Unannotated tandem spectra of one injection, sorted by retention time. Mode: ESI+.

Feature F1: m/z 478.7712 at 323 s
	87.0441 : 3.1
	89.0594 : 4.4
	99.0436 : 3.2
	109.1008 : 13.4
	111.0420 : 2.4
	133.0854 : 4.7
	155.1074 : 3.6
	173.1158 : 2.6
	199.1315 : 100.0
	200.1350 : 13.2

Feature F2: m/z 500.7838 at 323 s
	87.0453 : 2.1
	89.0599 : 6.1
	109.1009 : 13.3
	111.0437 : 2.3
	133.0849 : 4.8
	155.0708 : 3.2
	155.1077 : 2.1
	173.1167 : 2.1
	199.1317 : 100.0
	200.1347 : 12.4

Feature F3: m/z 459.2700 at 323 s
	89.0606 : 4.4
	109.1002 : 17.2
	133.0847 : 6.7
	177.1123 : 2.3
	199.1317 : 100.0
	200.1348 : 8.9

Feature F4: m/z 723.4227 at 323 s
	87.0427 : 3.9
	89.0600 : 10.1
	109.1004 : 6.3
	133.0844 : 20.2
	134.0878 : 3.6
	155.0675 : 3.2
	173.1152 : 2.7
	177.1105 : 8.5
	183.1366 : 2.6
	199.1312 : 100.0
	200.1354 : 12.3
	225.1483 : 2.9
	243.1215 : 2.6
	287.1486 : 3.5

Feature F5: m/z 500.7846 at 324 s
	89.0598 : 4.9
	99.0446 : 2.9
	109.1010 : 12.3
	133.0862 : 7.0
	155.1058 : 5.3
	173.1173 : 2.1
	199.1318 : 100.0
	200.1346 : 11.9

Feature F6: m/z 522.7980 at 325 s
	87.0446 : 2.3
	89.0596 : 5.8
	109.1011 : 15.5
	110.1046 : 2.1
	111.0445 : 2.4
	133.0853 : 9.4
	155.0708 : 2.1
	155.1059 : 3.3
	173.1171 : 3.2
	177.1120 : 4.6
	199.1313 : 100.0
	200.1345 : 12.5
	213.1460 : 3.3

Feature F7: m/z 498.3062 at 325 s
	87.0442 : 2.8
	89.0607 : 6.5
	99.0432 : 2.8
	109.1008 : 13.2
	133.0857 : 8.9
	155.0689 : 2.7
	155.1039 : 2.9
	173.1172 : 2.1
	199.1315 : 100.0
	200.1361 : 8.6
	201.1327 : 2.1

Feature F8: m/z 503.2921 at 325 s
	89.0606 : 4.1
	109.1007 : 13.2
	111.0422 : 2.4
	133.0839 : 4.0
	155.0704 : 2.5
	155.1073 : 3.0
	199.1310 : 100.0
	200.1355 : 10.2

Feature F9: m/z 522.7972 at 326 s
	89.0584 : 4.2
	99.0459 : 2.6
	109.1010 : 11.5
	111.0443 : 3.1
	113.0610 : 2.5
	133.0854 : 9.5
	137.0950 : 2.1
	155.0704 : 2.8
	199.1315 : 100.0
	200.1352 : 11.1
	213.1449 : 3.2

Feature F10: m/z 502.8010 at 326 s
	89.0606 : 3.9
	109.1008 : 11.8
	111.0443 : 2.1
	133.0864 : 10.6
	173.1164 : 2.4
	177.1117 : 4.4
	199.1317 : 100.0
	200.1352 : 12.7

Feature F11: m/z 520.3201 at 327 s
	87.0454 : 2.3
	89.0583 : 4.5
	99.0443 : 2.8
	109.1012 : 9.9
	133.0857 : 10.0
	137.0969 : 2.8
	155.1078 : 2.5
	173.1149 : 2.1
	177.1128 : 2.3
	199.1322 : 100.0
	200.1357 : 11.5
	201.1397 : 2.8
	213.1474 : 4.0

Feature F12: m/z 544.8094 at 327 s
	89.0605 : 5.5
	99.0449 : 3.7
	109.1009 : 11.5
	133.0867 : 9.1
	155.0710 : 2.1
	155.1061 : 2.7
	177.1110 : 3.3
	199.1320 : 100.0
	200.1354 : 10.1

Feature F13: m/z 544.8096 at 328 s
	87.0452 : 3.0
	89.0581 : 6.5
	99.0466 : 2.5
	109.1011 : 9.9
	111.0421 : 2.1
	133.0843 : 11.3
	155.1063 : 2.3
	173.1151 : 2.7
	177.1113 : 5.9
	199.1310 : 100.0
	200.1349 : 14.8
	225.1444 : 2.3

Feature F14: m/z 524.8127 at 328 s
	89.0595 : 5.8
	109.1005 : 10.7
	133.0854 : 5.6
	144.0780 : 2.3
	155.1059 : 2.6
	173.1132 : 2.4
	177.1103 : 5.0
	199.1314 : 100.0
	200.1345 : 13.1

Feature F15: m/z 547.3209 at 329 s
	89.0597 : 7.0
	109.1001 : 12.2
	133.0860 : 9.1
	137.0592 : 2.0
	177.1114 : 4.0
	199.1313 : 100.0
	200.1346 : 13.0
	411.2746 : 2.1
	544.7837 : 2.2

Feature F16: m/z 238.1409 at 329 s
	108.0799 : 4.1
	109.0647 : 8.1
	119.0846 : 5.9
	121.0877 : 3.9
	136.1104 : 26.5
	137.0970 : 3.3
	137.1148 : 3.6
	148.0742 : 17.0
	149.0820 : 3.3
	150.1259 : 6.0
	162.0905 : 3.9
	178.1203 : 100.0
	179.1235 : 10.2
	238.1392 : 10.5

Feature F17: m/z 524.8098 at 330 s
	89.0586 : 5.7
	109.0999 : 10.9
	119.0832 : 2.5
	133.0833 : 10.1
	135.1160 : 4.7
	155.1042 : 3.4
	173.1122 : 2.8
	177.1081 : 4.0
	196.0825 : 3.0
	199.0855 : 3.6
	199.1302 : 100.0
	200.1317 : 13.1
	225.1465 : 33.0
	226.1517 : 3.3

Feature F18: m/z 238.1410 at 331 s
	108.0811 : 4.3
	109.0637 : 2.7
	119.0844 : 5.1
	121.0853 : 2.7
	136.1113 : 21.2
	137.0958 : 3.5
	137.1155 : 2.9
	148.0748 : 14.4
	150.0867 : 2.7
	150.1288 : 6.5
	151.1294 : 2.9
	178.1215 : 100.0
	179.1250 : 10.2
	238.1421 : 8.2

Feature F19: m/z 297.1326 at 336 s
	99.0446 : 5.5
	105.0709 : 10.8
	109.1021 : 5.3
	120.0807 : 23.5
	123.0799 : 11.6
	133.0649 : 100.0
	134.0681 : 6.6
	136.1112 : 8.8
	137.0972 : 7.1
	175.0873 : 5.6
	180.1047 : 7.5
	182.1175 : 12.9
	238.1810 : 11.4
	256.1892 : 9.5

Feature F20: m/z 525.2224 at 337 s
	120.0809 : 60.2
	130.0495 : 10.9
	133.1002 : 17.2
	156.0650 : 29.2
	166.0859 : 22.4
	172.0752 : 12.9
	182.0445 : 68.2
	200.0554 : 100.0
	201.0579 : 8.6
	213.1474 : 7.2
	228.0500 : 12.6
	329.1122 : 87.2
	330.1150 : 16.8
	357.1111 : 6.5

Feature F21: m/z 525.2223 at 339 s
	120.0810 : 78.7
	121.0824 : 10.0
	130.0501 : 11.2
	133.1005 : 17.6
	156.0651 : 37.9
	166.0863 : 35.8
	172.0757 : 12.9
	182.0442 : 86.4
	183.0474 : 10.0
	200.0561 : 100.0
	213.1481 : 11.9
	228.0492 : 10.8
	329.1128 : 92.7
	330.1165 : 16.4

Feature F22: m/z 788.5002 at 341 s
	89.0604 : 7.3
	133.0856 : 11.0
	135.1147 : 5.2
	145.1005 : 4.3
	177.1104 : 6.1
	199.1331 : 3.5
	213.1508 : 4.5
	225.1480 : 100.0
	226.1511 : 12.0
	227.1615 : 6.7
	269.1790 : 5.3
	753.4604 : 3.6
	786.4348 : 4.7
	788.4987 : 7.3

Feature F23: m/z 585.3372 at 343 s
	123.1157 : 11.5
	159.0663 : 11.8
	176.0925 : 3.9
	202.1081 : 4.2
	213.1466 : 3.8
	216.1227 : 100.0
	217.1273 : 10.4
	225.1504 : 2.9
	242.1389 : 5.5
	303.1103 : 3.4
	359.1399 : 12.2
	371.2169 : 4.8
	583.3093 : 3.1
	585.3386 : 23.5

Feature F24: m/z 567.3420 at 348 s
	202.1060 : 4.9
	225.1499 : 5.4
	227.1650 : 10.3
	288.1954 : 5.2
	306.2067 : 34.5
	307.2152 : 7.2
	564.3704 : 8.8
	567.3443 : 100.0

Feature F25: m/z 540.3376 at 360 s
	120.0808 : 57.1
	130.0502 : 8.8
	133.1014 : 12.1
	156.0656 : 15.7
	172.0753 : 8.8
	180.1020 : 59.0
	181.1043 : 6.3
	182.0450 : 37.5
	200.0563 : 55.2
	228.0518 : 8.9
	329.1131 : 100.0
	330.1170 : 19.1
	357.1087 : 7.7
	407.1464 : 5.7

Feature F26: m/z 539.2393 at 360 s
	120.0809 : 69.3
	121.0842 : 7.3
	130.0499 : 10.8
	133.1014 : 12.7
	156.0656 : 18.4
	172.0758 : 11.1
	180.1017 : 61.1
	181.1050 : 8.5
	182.0447 : 42.1
	200.0567 : 54.4
	228.0504 : 10.1
	329.1133 : 100.0
	330.1161 : 17.7
	357.1082 : 7.5

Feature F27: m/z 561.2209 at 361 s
	133.1014 : 2.3
	202.0840 : 8.6
	242.0785 : 2.6
	250.0320 : 11.0
	301.0914 : 2.5
	428.1190 : 13.2
	429.1267 : 100.0
	430.1302 : 22.3
	431.1345 : 3.3
	561.2212 : 12.7

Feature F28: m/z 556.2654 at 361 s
	120.0807 : 45.9
	133.1012 : 14.0
	156.0658 : 9.9
	180.1020 : 63.7
	181.1054 : 9.4
	182.0452 : 22.6
	200.0558 : 40.0
	228.0507 : 9.8
	329.1135 : 100.0
	330.1172 : 19.3
	357.1076 : 10.9
	389.1348 : 11.8
	407.1450 : 14.7
	429.1271 : 46.0

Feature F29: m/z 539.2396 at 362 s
	120.0811 : 84.9
	121.0844 : 7.5
	130.0498 : 10.6
	133.1015 : 15.1
	156.0656 : 22.4
	172.0755 : 10.6
	180.1020 : 63.5
	181.1058 : 9.3
	182.0450 : 52.4
	200.0569 : 62.8
	228.0503 : 8.1
	329.1133 : 100.0
	330.1165 : 17.0
	389.1357 : 6.5

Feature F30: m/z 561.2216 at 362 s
	202.0847 : 11.2
	242.0783 : 4.1
	249.0237 : 2.3
	250.0326 : 12.8
	301.0930 : 3.0
	428.1180 : 13.5
	429.1269 : 100.0
	430.1309 : 22.1
	431.1310 : 5.1
	561.2223 : 10.2

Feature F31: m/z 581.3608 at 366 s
	218.1901 : 3.0
	219.1913 : 0.9
	259.2417 : 0.9
	287.2344 : 1.0
	288.1943 : 3.2
	306.2065 : 40.9
	307.2098 : 9.0
	308.2098 : 1.1
	411.1885 : 1.2
	499.2841 : 2.2
	581.3590 : 100.0

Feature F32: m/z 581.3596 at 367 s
	147.1209 : 1.5
	199.1324 : 1.2
	213.1622 : 1.3
	218.1872 : 1.8
	259.2434 : 2.4
	269.2278 : 1.2
	287.2351 : 1.6
	288.2003 : 3.7
	306.2058 : 42.2
	307.2101 : 7.4
	308.2089 : 1.2
	499.2924 : 2.0
	512.2844 : 1.4
	581.3589 : 100.0

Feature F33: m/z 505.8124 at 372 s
	130.0506 : 21.9
	133.0986 : 10.7
	156.0670 : 10.6
	172.0751 : 18.1
	182.0436 : 15.1
	200.0708 : 20.8
	228.0639 : 4.3
	253.1778 : 5.2
	259.1154 : 4.1
	323.2602 : 6.6
	329.1137 : 100.0
	330.1172 : 16.0
	357.1044 : 6.7
	358.1123 : 4.1

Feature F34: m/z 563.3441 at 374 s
	109.1024 : 4.4
	184.0719 : 15.2
	199.1329 : 21.5
	288.1963 : 38.8
	289.1972 : 8.5
	301.0887 : 4.8
	312.1212 : 4.8
	323.2540 : 5.8
	411.1923 : 26.0
	412.1982 : 8.7
	428.1213 : 8.0
	429.1280 : 40.0
	430.1247 : 11.1
	563.3505 : 100.0

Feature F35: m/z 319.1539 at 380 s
	107.0844 : 16.2
	123.1163 : 11.2
	133.1008 : 19.4
	135.1181 : 22.0
	139.0022 : 100.0
	140.0056 : 6.7
	145.0482 : 4.6
	157.0130 : 87.7
	158.0188 : 5.5
	159.0666 : 5.3
	181.0489 : 32.1
	185.0451 : 36.0
	202.1075 : 5.2
	216.1212 : 5.5

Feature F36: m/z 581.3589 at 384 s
	176.1443 : 19.8
	199.1325 : 8.6
	274.1448 : 18.1
	306.2072 : 34.3
	307.2130 : 7.0
	371.1588 : 35.5
	372.1701 : 9.7
	393.2220 : 9.4
	439.2262 : 29.2
	440.2231 : 13.9
	453.2387 : 63.3
	454.2427 : 23.2
	455.2404 : 10.2
	581.3568 : 100.0

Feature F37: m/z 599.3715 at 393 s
	149.1309 : 21.4
	163.1480 : 19.3
	180.1036 : 35.7
	187.1478 : 24.0
	199.1334 : 61.9
	213.1643 : 24.1
	219.1760 : 28.6
	229.1955 : 19.8
	235.1078 : 37.5
	259.2431 : 100.0
	260.0925 : 18.5
	269.2268 : 56.2
	287.2375 : 78.8
	295.1274 : 53.2

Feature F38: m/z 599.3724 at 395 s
	109.1028 : 7.7
	133.0848 : 18.8
	155.0121 : 7.9
	180.0987 : 7.7
	199.1335 : 25.0
	229.1975 : 6.6
	245.2234 : 8.1
	259.2428 : 12.5
	263.2381 : 7.5
	269.2261 : 7.9
	295.1251 : 6.3
	325.2758 : 8.0
	337.2761 : 100.0
	338.2795 : 28.3

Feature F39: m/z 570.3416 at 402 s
	86.0978 : 6.8
	104.1087 : 12.0
	184.0736 : 100.0
	185.0761 : 4.7
	222.0898 : 4.7
	239.0919 : 4.7
	256.0948 : 12.1
	299.1119 : 19.1
	312.1216 : 22.3
	313.1281 : 3.9
	313.2751 : 6.0
	326.1337 : 4.8
	354.1687 : 3.7
	412.2092 : 5.6

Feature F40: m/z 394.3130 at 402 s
	123.1165 : 6.9
	255.2119 : 5.6
	273.2201 : 9.1
	282.1860 : 8.0
	282.2223 : 11.8
	310.2168 : 33.5
	311.2265 : 5.6
	394.3123 : 100.0

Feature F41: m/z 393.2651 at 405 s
	149.1354 : 10.6
	242.1586 : 9.0
	255.2104 : 10.2
	256.1690 : 16.0
	268.1696 : 9.6
	270.1857 : 10.2
	273.2225 : 15.4
	282.1825 : 16.8
	282.2197 : 37.9
	283.2185 : 10.4
	310.2177 : 100.0
	311.2211 : 21.1
	324.2352 : 17.1
	358.1364 : 12.5

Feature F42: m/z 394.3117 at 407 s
	242.1592 : 3.1
	256.1693 : 7.7
	268.1698 : 5.6
	269.1772 : 3.8
	270.1835 : 3.9
	282.1848 : 6.4
	282.2233 : 10.2
	283.2249 : 4.6
	310.2166 : 41.7
	311.2195 : 9.6
	325.2401 : 4.5
	326.2482 : 6.5
	338.2444 : 4.6
	394.3109 : 100.0

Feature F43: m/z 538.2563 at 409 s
	130.0501 : 9.4
	133.1014 : 13.3
	156.0669 : 4.3
	172.0762 : 7.3
	182.0430 : 5.2
	200.0713 : 8.8
	329.1142 : 100.0
	330.1174 : 20.5
	331.1203 : 2.7
	357.1093 : 12.0
	358.1119 : 2.9
	389.1353 : 4.8
	411.1181 : 26.7
	483.2495 : 6.4

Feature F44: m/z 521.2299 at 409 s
	86.0982 : 3.6
	104.1079 : 20.6
	125.0006 : 6.0
	130.0501 : 4.5
	133.1017 : 4.1
	172.0759 : 5.3
	182.0450 : 5.1
	184.0739 : 100.0
	185.0767 : 5.4
	200.0713 : 4.6
	258.1089 : 3.2
	329.1141 : 28.9
	330.1170 : 5.5
	502.3325 : 4.2

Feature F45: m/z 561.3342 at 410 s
	272.1649 : 2.9
	284.2389 : 12.4
	285.2423 : 2.1
	286.1801 : 11.1
	287.1837 : 3.4
	325.2740 : 1.6
	411.1912 : 1.8
	423.1896 : 1.7
	477.2400 : 2.0
	492.2626 : 3.0
	501.3095 : 3.9
	502.3165 : 2.2
	559.3832 : 4.1
	561.3340 : 100.0

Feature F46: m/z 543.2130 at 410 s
	104.1058 : 8.8
	133.0865 : 5.6
	146.9780 : 5.9
	177.1130 : 8.3
	199.1321 : 6.6
	223.1449 : 5.9
	325.2769 : 25.8
	337.2758 : 10.0
	410.1116 : 6.0
	411.1172 : 100.0
	412.1204 : 25.6
	483.2514 : 68.6
	484.2507 : 13.2
	543.2126 : 7.7

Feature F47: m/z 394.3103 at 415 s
	256.1699 : 5.0
	268.2048 : 6.2
	282.1836 : 7.1
	282.2244 : 11.9
	296.2378 : 4.0
	310.2170 : 22.8
	311.2194 : 3.9
	324.2354 : 9.6
	325.2406 : 5.3
	394.3110 : 100.0

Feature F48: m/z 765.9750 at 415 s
	89.0620 : 6.5
	133.0855 : 20.7
	177.1142 : 9.1
	184.0712 : 6.6
	199.1293 : 7.2
	225.1493 : 4.7
	227.2009 : 100.0
	228.2088 : 13.7

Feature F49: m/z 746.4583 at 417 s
	89.0622 : 7.6
	133.0868 : 16.2
	177.1099 : 4.8
	199.1347 : 8.5
	227.2010 : 100.0
	228.2040 : 22.2
	287.1504 : 5.0
	393.2154 : 8.6
	481.2615 : 4.8
	507.2745 : 5.2
	525.2905 : 6.3
	743.4233 : 10.9
	743.9343 : 5.5

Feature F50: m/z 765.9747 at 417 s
	89.0611 : 10.6
	133.0836 : 11.3
	177.1117 : 11.4
	183.1749 : 4.1
	199.1347 : 9.1
	225.1533 : 5.0
	227.2018 : 100.0
	228.2044 : 21.4
	283.1786 : 4.6
	349.1996 : 4.3
	393.2072 : 5.6
	481.2631 : 7.0
	525.2944 : 6.5

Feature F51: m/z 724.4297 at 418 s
	89.0604 : 8.2
	109.1028 : 5.8
	111.0446 : 5.2
	133.0854 : 9.9
	183.1759 : 9.2
	199.1329 : 6.0
	227.2018 : 100.0
	228.2046 : 20.2
	305.1586 : 6.3
	313.2798 : 4.7
	437.2330 : 5.6
	481.2638 : 7.0
	721.4153 : 6.2
	724.4216 : 66.5

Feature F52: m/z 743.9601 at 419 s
	89.0610 : 8.9
	111.0433 : 4.3
	133.0853 : 13.8
	137.0597 : 4.3
	177.1115 : 3.8
	183.1759 : 9.7
	199.1326 : 5.8
	227.2011 : 100.0
	228.2047 : 11.5
	305.1620 : 5.9
	331.1750 : 4.8
	349.1846 : 4.3
	375.2034 : 5.5
	437.2424 : 5.2

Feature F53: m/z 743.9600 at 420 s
	89.0616 : 7.8
	133.0871 : 14.4
	177.1107 : 9.0
	199.1346 : 6.3
	227.2015 : 100.0
	228.2032 : 12.3
	741.4088 : 4.9

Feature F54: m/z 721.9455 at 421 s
	104.1093 : 7.0
	109.1021 : 8.1
	133.0842 : 7.4
	177.1081 : 7.9
	183.1770 : 4.6
	184.0735 : 5.8
	199.1313 : 7.8
	227.2014 : 100.0
	228.2073 : 13.5
	331.1733 : 6.8
	459.2457 : 8.3
	518.3215 : 7.3
	519.3298 : 5.6

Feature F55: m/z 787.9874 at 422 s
	89.0594 : 9.5
	104.1088 : 4.9
	109.1018 : 6.1
	133.0868 : 11.5
	184.0731 : 10.6
	199.1289 : 4.2
	221.1391 : 4.6
	227.2007 : 100.0
	228.2054 : 17.1
	287.1451 : 5.7
	323.2567 : 4.9
	437.2386 : 6.0
	459.2414 : 13.5
	518.3264 : 17.8

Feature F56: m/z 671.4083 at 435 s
	371.1677 : 2.7
	394.3079 : 6.0
	396.2577 : 3.5
	575.5046 : 2.9
	623.0402 : 2.8
	671.4095 : 100.0

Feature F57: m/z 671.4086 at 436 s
	307.2635 : 3.3
	325.2821 : 3.4
	394.2995 : 3.7
	575.5244 : 4.1
	623.0394 : 3.8
	671.4070 : 100.0

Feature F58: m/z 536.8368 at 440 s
	89.0596 : 2.8
	111.0453 : 3.1
	133.0852 : 4.6
	173.0791 : 2.7
	177.1140 : 2.3
	183.1777 : 3.5
	184.0742 : 3.0
	227.2016 : 100.0
	228.2056 : 15.4
	393.2078 : 2.2
	479.2575 : 2.1

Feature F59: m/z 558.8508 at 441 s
	99.0432 : 3.3
	133.0865 : 11.1
	177.1140 : 3.1
	183.1767 : 4.8
	227.2013 : 100.0
	228.2038 : 11.4
	391.1954 : 3.1
	435.2287 : 2.8

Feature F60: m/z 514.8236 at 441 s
	89.0614 : 4.2
	95.0867 : 2.2
	133.0858 : 7.8
	155.0693 : 2.1
	184.0727 : 3.1
	185.0788 : 2.0
	227.2014 : 100.0
	228.2063 : 15.9
	261.1331 : 2.3

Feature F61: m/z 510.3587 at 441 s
	99.0461 : 7.9
	104.1074 : 5.9
	133.0882 : 4.8
	155.0754 : 6.4
	184.0725 : 33.2
	185.0806 : 4.7
	227.2011 : 100.0
	228.2063 : 15.6
	510.3606 : 5.6

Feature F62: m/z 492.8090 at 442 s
	109.0999 : 3.5
	129.0531 : 3.4
	133.0862 : 6.9
	184.0710 : 3.3
	227.2015 : 100.0
	228.2047 : 18.2
	353.2929 : 3.0
	435.2179 : 3.4

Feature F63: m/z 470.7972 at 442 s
	227.2015 : 100.0
	228.2049 : 15.1

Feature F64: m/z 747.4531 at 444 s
	133.0859 : 5.2
	175.0969 : 1.9
	177.1107 : 2.2
	227.2005 : 2.4
	228.2083 : 2.9
	255.2352 : 2.1
	307.2649 : 2.2
	309.2816 : 2.5
	320.2246 : 2.2
	613.3418 : 2.0
	747.4526 : 100.0

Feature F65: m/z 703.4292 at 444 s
	89.0609 : 5.9
	133.0871 : 5.2
	177.1065 : 3.0
	227.2058 : 6.2
	255.2301 : 2.9
	309.2795 : 2.9
	393.2111 : 3.8
	644.0253 : 2.9
	703.4277 : 100.0

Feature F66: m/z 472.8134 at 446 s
	89.0619 : 6.6
	133.0880 : 6.2
	177.1125 : 3.8
	196.0861 : 4.1
	227.2012 : 100.0
	228.2064 : 18.0

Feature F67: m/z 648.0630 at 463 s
	89.0611 : 54.6
	133.0860 : 100.0
	134.0877 : 11.8
	177.1122 : 51.8
	307.2619 : 40.3
	308.2676 : 12.8
	309.2791 : 19.8
	393.2110 : 19.3
	437.2391 : 11.9
	459.2844 : 20.9
	460.2914 : 11.9
	481.2588 : 18.1
	525.2887 : 24.9
	569.3209 : 20.4

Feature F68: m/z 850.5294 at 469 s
	89.0600 : 16.6
	133.0860 : 49.9
	177.1118 : 20.4
	305.1569 : 6.0
	307.2632 : 100.0
	308.2679 : 21.4
	309.2772 : 35.4
	310.2814 : 7.1
	351.2899 : 6.2
	419.2252 : 6.3
	437.2363 : 7.4
	481.2587 : 8.5
	525.2861 : 7.3
	569.3127 : 7.8

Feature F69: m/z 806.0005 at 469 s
	89.0600 : 23.4
	133.0861 : 47.3
	177.1119 : 23.9
	263.2361 : 8.8
	307.2629 : 100.0
	308.2657 : 19.4
	309.2768 : 32.9
	310.2827 : 8.8
	349.1832 : 7.4
	393.2119 : 5.6
	437.2351 : 6.5
	481.2623 : 10.8
	525.2862 : 11.2
	569.3128 : 6.4

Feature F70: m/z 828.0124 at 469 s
	89.0613 : 19.3
	131.0714 : 6.5
	133.0861 : 50.9
	177.1122 : 22.5
	283.1740 : 6.2
	287.1482 : 6.3
	305.1553 : 7.3
	307.2625 : 100.0
	308.2662 : 20.6
	309.2786 : 45.9
	310.2839 : 8.8
	437.2361 : 9.4
	481.2599 : 10.2
	525.2861 : 9.3

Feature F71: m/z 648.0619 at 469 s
	89.0600 : 24.7
	133.0859 : 75.6
	177.1110 : 21.5
	263.2378 : 15.0
	283.2652 : 16.8
	307.2635 : 100.0
	308.2656 : 28.3
	309.2778 : 34.3
	393.2045 : 15.0
	437.2343 : 25.7
	481.2610 : 34.8
	525.2867 : 29.5
	569.3121 : 26.9
	613.3425 : 16.3

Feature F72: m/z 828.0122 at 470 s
	89.0610 : 19.0
	133.0860 : 50.7
	177.1115 : 17.0
	239.1491 : 5.9
	243.1224 : 6.5
	263.2363 : 5.8
	307.2630 : 100.0
	308.2669 : 20.0
	309.2782 : 30.9
	310.2830 : 6.9
	331.1740 : 6.3
	393.2090 : 8.1
	481.2632 : 8.6
	525.2883 : 8.4

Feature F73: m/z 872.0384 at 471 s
	89.0611 : 16.3
	133.0860 : 45.1
	177.1117 : 19.7
	283.1729 : 5.0
	287.1469 : 6.2
	307.2619 : 100.0
	308.2657 : 22.3
	309.2786 : 31.2
	310.2812 : 7.0
	375.2001 : 5.5
	393.2068 : 5.8
	481.2617 : 6.6
	525.2874 : 6.4
	569.3142 : 7.6

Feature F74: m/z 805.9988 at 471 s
	89.0605 : 15.5
	133.0857 : 42.5
	177.1108 : 15.4
	263.2366 : 6.7
	270.3150 : 5.3
	287.1451 : 5.9
	307.2628 : 100.0
	308.2650 : 21.4
	309.2768 : 30.6
	310.2806 : 6.5
	375.2012 : 5.8
	437.2345 : 6.5
	481.2604 : 8.1
	525.2867 : 6.6

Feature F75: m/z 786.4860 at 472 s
	89.0599 : 15.5
	133.0860 : 41.1
	177.1117 : 13.0
	184.0719 : 12.0
	263.2360 : 7.8
	287.1461 : 6.8
	307.2617 : 100.0
	308.2658 : 19.6
	309.2773 : 26.8
	437.2354 : 10.6
	481.2600 : 10.8
	525.2858 : 8.3
	783.4537 : 9.2
	783.9602 : 13.3

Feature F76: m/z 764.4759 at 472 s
	89.0609 : 18.5
	133.0859 : 36.2
	177.1120 : 14.4
	263.2386 : 7.5
	307.2621 : 100.0
	308.2647 : 21.7
	309.2767 : 35.0
	310.2800 : 9.6
	437.2336 : 8.1
	481.2599 : 11.6
	525.2850 : 7.2
	761.4446 : 12.5
	761.9418 : 9.2
	762.4481 : 7.7

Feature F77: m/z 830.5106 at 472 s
	89.0605 : 15.9
	133.0859 : 38.5
	177.1104 : 14.8
	263.2359 : 6.8
	307.2624 : 100.0
	308.2661 : 25.0
	309.2771 : 37.3
	310.2813 : 9.0
	349.1819 : 6.5
	437.2331 : 6.9
	481.2609 : 11.6
	525.2907 : 7.9
	827.4792 : 7.3
	827.9807 : 10.5

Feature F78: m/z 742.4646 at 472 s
	89.0589 : 23.0
	95.0863 : 8.8
	133.0856 : 43.8
	155.0688 : 8.5
	177.1121 : 18.3
	263.2360 : 10.4
	283.2611 : 11.1
	307.2619 : 100.0
	308.2661 : 30.1
	309.2750 : 31.9
	437.2349 : 12.4
	481.2619 : 10.9
	739.4310 : 14.2
	739.9307 : 9.7

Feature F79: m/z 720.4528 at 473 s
	89.0604 : 17.2
	133.0857 : 43.1
	177.1110 : 16.7
	283.2632 : 17.1
	307.2610 : 100.0
	308.2673 : 22.5
	309.2774 : 70.1
	310.2794 : 11.8
	437.2359 : 12.6
	481.2627 : 13.2
	525.2819 : 14.0
	717.4125 : 18.3
	717.9140 : 13.2
	718.4164 : 9.8

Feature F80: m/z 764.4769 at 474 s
	89.0599 : 20.1
	133.0858 : 35.3
	177.1120 : 21.4
	263.2350 : 8.2
	283.2604 : 7.2
	307.2623 : 100.0
	308.2645 : 27.4
	309.2756 : 46.6
	310.2817 : 9.6
	437.2341 : 10.7
	481.2599 : 12.8
	525.2859 : 11.4
	761.4492 : 14.4
	761.9456 : 9.9

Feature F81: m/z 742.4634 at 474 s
	89.0592 : 16.9
	133.0852 : 39.7
	177.1104 : 15.1
	263.2368 : 7.9
	283.2634 : 16.0
	287.1478 : 10.7
	307.2621 : 100.0
	308.2659 : 16.7
	309.2770 : 29.8
	310.2833 : 10.2
	437.2362 : 8.1
	481.2592 : 10.6
	739.4280 : 16.8
	739.9314 : 13.4

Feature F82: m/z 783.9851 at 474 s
	89.0595 : 16.0
	133.0848 : 37.8
	177.1121 : 14.3
	263.2365 : 7.8
	283.2629 : 6.2
	287.1468 : 5.7
	307.2620 : 100.0
	308.2660 : 22.6
	309.2774 : 44.8
	310.2814 : 9.6
	331.1742 : 5.8
	437.2358 : 7.6
	481.2603 : 7.8
	525.2853 : 6.3

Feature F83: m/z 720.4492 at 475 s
	89.0608 : 25.6
	133.0851 : 54.4
	177.1108 : 19.5
	283.2614 : 26.3
	307.2617 : 100.0
	308.2638 : 24.2
	309.2778 : 83.9
	310.2815 : 19.2
	393.2062 : 10.8
	481.2589 : 13.6
	525.2898 : 13.6
	569.3100 : 14.1
	613.3400 : 10.0
	717.4165 : 17.5

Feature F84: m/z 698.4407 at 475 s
	89.0606 : 27.9
	133.0854 : 55.3
	177.1125 : 30.2
	184.0711 : 9.9
	283.2625 : 48.4
	284.2637 : 10.1
	307.2621 : 100.0
	308.2628 : 22.7
	309.2774 : 68.7
	310.2813 : 15.3
	481.2641 : 10.5
	525.2892 : 9.9
	695.4030 : 23.1
	695.8986 : 11.6

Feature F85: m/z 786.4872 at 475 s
	89.0604 : 16.3
	133.0858 : 43.6
	177.1122 : 16.6
	184.0719 : 14.3
	283.2616 : 16.1
	307.2622 : 100.0
	308.2647 : 23.6
	309.2762 : 51.2
	310.2810 : 13.5
	437.2338 : 11.3
	481.2599 : 9.0
	525.2873 : 10.8
	783.4581 : 12.6
	783.9586 : 9.0

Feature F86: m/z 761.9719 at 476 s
	89.0610 : 19.7
	133.0858 : 45.6
	177.1122 : 22.8
	243.1240 : 6.9
	263.2354 : 11.3
	307.2618 : 100.0
	308.2648 : 24.3
	309.2772 : 71.3
	310.2806 : 17.0
	349.1810 : 7.9
	393.2073 : 6.6
	481.2609 : 12.4
	525.2900 : 7.0
	569.3085 : 7.6

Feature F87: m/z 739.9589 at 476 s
	89.0602 : 20.8
	133.0857 : 50.8
	155.0693 : 7.8
	177.1111 : 14.7
	263.2370 : 9.4
	283.2619 : 15.5
	307.2620 : 100.0
	308.2635 : 17.9
	309.2778 : 71.1
	310.2832 : 15.9
	437.2332 : 8.1
	481.2585 : 9.3
	738.0958 : 9.1
	738.4332 : 13.7

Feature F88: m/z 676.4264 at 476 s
	87.0444 : 9.4
	89.0599 : 24.2
	133.0853 : 47.8
	177.1111 : 24.4
	283.2621 : 45.0
	284.2660 : 11.2
	307.2601 : 35.1
	309.2773 : 100.0
	310.2811 : 26.4
	437.2346 : 11.3
	481.2629 : 15.7
	525.2862 : 26.9
	569.3151 : 15.6
	613.3394 : 9.8

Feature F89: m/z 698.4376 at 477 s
	89.0604 : 13.3
	95.0855 : 9.2
	133.0845 : 42.4
	177.1119 : 19.5
	283.2620 : 44.3
	284.2669 : 9.2
	307.2617 : 51.6
	308.2641 : 15.3
	309.2761 : 100.0
	310.2807 : 17.8
	437.2340 : 8.4
	481.2660 : 10.1
	695.4009 : 12.5
	695.8993 : 8.7

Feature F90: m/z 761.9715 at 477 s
	89.0602 : 22.4
	133.0858 : 49.5
	177.1116 : 23.3
	184.0723 : 7.6
	243.1226 : 7.7
	283.2625 : 16.1
	307.2619 : 89.3
	308.2653 : 12.5
	309.2770 : 100.0
	310.2801 : 25.4
	437.2349 : 9.0
	481.2598 : 13.7
	569.3163 : 8.9
	613.3362 : 7.8

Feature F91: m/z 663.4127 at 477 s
	89.0598 : 20.2
	133.0866 : 45.9
	177.1113 : 13.3
	283.2617 : 53.1
	284.2654 : 11.2
	307.2617 : 12.1
	309.2770 : 100.0
	310.2823 : 24.6
	437.2322 : 15.3
	481.2603 : 17.6
	525.2840 : 22.7
	525.3697 : 8.5
	569.3167 : 20.0
	613.3391 : 11.9

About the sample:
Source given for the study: food metagenome
MS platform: maXis
Method: C18 reverse phase UHPLC, ESI positive, Bruker maXis impact HD
Setting: liquid
Extract: ethanol-water (9:1)
Material: beverage
Food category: beverage_nonalcoholic
Dataset: GFOP - Food - Beverage - Data set 1
Tags: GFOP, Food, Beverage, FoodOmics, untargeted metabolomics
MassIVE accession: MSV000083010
